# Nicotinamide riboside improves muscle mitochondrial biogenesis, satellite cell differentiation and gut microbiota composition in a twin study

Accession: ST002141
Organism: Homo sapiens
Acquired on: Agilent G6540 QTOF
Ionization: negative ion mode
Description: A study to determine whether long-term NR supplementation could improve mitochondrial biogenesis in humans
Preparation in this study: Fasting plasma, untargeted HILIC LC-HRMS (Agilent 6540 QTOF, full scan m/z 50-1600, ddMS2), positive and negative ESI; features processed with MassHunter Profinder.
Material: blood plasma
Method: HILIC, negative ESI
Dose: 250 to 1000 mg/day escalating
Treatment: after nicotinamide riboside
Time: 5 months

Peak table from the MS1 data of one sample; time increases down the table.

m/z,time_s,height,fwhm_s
391.000,573,8.3e2,9
452.997,573,7.9e2,7
465.001,573,7.8e2,9
394.990,575,8.5e2,6
651.001,575,8.0e2,17
725.005,575,8.4e2,7
554.998,575,7.7e2,22
374.990,576,1.0e3,37
259.001,576,8.3e2,16
567.004,576,8.5e2,4
462.993,576,7.7e2,9
356.992,578,9.3e2,2
845.002,578,8.6e2,8
700.997,578,7.6e2,13
516.998,579,8.4e2,18
438.994,579,8.4e2,12
356.998,580,7.9e2,6
686.999,580,7.8e2,4
552.998,581,8.1e2,15
358.996,582,1.1e3,34
376.992,582,9.4e2,4
418.992,582,8.9e2,28
434.995,582,8.8e2,13
488.996,582,8.6e2,9
436.996,582,8.4e2,8
486.998,583,8.5e2,12
408.987,583,8.1e2,4
513.003,583,8.1e2,9
400.998,583,9.2e2,23
562.997,583,8.2e2,13
647.000,583,8.0e2,10
370.994,583,7.9e2,23
514.998,584,8.7e2,43
704.999,584,8.5e2,8
584.996,585,8.5e2,4
356.995,586,9.8e2,18
396.994,586,9.6e2,37
649.004,586,7.7e2,6
432.998,587,9.2e2,27
338.994,588,8.2e2,10
